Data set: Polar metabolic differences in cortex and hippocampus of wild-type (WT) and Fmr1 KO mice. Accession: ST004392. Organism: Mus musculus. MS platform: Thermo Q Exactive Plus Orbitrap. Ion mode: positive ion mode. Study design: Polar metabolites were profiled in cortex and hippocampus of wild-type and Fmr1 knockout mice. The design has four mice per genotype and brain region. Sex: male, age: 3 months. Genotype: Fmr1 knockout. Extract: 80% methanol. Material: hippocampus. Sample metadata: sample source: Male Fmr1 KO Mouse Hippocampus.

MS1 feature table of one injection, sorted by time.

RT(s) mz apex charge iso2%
375 829.967 4.1e5 - -
375 778.281 3.6e5 - -
375 187.037 3.5e5 - -
375 185.165 3.3e5 - -
375 732.441 2.4e5 - -
375 455.180 1.9e5 - -
375 732.324 1.8e5 - -
375 121.040 1.2e5 - -
375 957.497 1.1e5 - -
375 732.795 9.7e4 - -
375 691.861 9.5e4 - -
375 267.155 7.9e4 - -
375 120.089 6.3e4 - -
375 95.086 6.3e4 - -
376 732.501 4.0e5 - -
376 113.048 2.6e5 - -
376 732.559 2.3e5 - -
376 830.299 2.2e5 - -
376 170.970 1.5e5 - -
376 957.573 1.3e5 - -
376 81.070 6.1e4 - -
376 313.175 5.9e4 - -
376 156.102 5.4e4 - -
376 115.095 5.0e4 - -
376 236.149 4.5e4 - -
378 829.832 2.7e5 3 -
378 778.094 2.6e5 - -
378 778.031 2.0e5 - -
378 829.899 2.0e5 3 -
378 95.024 1.9e5 - -
378 209.018 1.8e5 - -
378 829.765 1.6e5 - -
378 732.736 1.3e5 - -
378 193.118 1.1e5 - -
378 191.102 6.8e4 - -
378 83.086 5.6e4 - -
379 778.344 4.0e5 - -
379 778.406 3.2e5 - -
379 889.177 2.4e5 - -
379 889.392 2.4e5 - -
379 212.104 8.5e4 - -
379 261.144 7.8e4 - -
379 334.113 6.3e4 - -
379 140.011 6.2e4 - -
379 316.102 5.6e4 - -
379 109.101 5.6e4 - -
381 111.056 3.2e5 - -
381 829.698 1.2e5 3 -
382 194.118 5.6e5 - -
382 203.139 4.9e5 1 -
382 188.128 3.7e5 - -
382 160.060 3.0e5 - -
382 778.469 2.0e5 - -
382 74.024 1.9e5 - -
382 732.383 1.8e5 - -
382 125.038 8.2e4 - -
382 477.162 7.9e4 - -
382 76.076 4.8e4 - -
383 310.176 1.9e5 - -
383 196.097 1.1e5 - -
383 352.123 6.2e4 - -
383 164.128 5.3e4 - -
383 172.097 5.0e4 - -
385 187.108 2.7e5 - -
385 288.203 2.6e5 - -
385 96.045 1.3e5 - -
385 681.994 9.0e4 - -
385 212.081 4.8e4 - -
386 267.058 4.2e5 - -
386 217.068 3.0e5 - -
386 222.097 2.8e5 - -
386 188.092 1.3e5 - -
386 348.069 8.9e4 - -
386 146.027 5.9e4 - -
386 232.169 5.1e4 - -
386 130.123 4.4e4 - -
388 246.094 3.7e5 - -
388 778.718 6.3e4 - -
389 104.107 4.7e5 - -
389 129.102 4.3e5 - -
389 217.154 3.2e5 - -
389 103.956 2.3e5 - -
389 176.128 1.5e5 - -
389 260.197 1.4e5 - -
389 109.076 1.0e5 - -
389 156.158 9.6e4 - -
389 168.069 9.1e4 - -
389 115.087 8.2e4 - -
389 193.095 6.1e4 - -
389 198.124 5.5e4 - -
389 216.123 4.8e4 - -
391 126.055 3.2e5 - -
391 786.164 1.9e5 1 -
391 257.074 1.7e5 - -
391 160.108 1.6e5 - -
391 118.082 1.5e5 - -
391 197.053 1.3e5 - -
391 212.085 1.2e5 - -
391 262.069 1.1e5 - -
391 252.048 7.1e4 - -
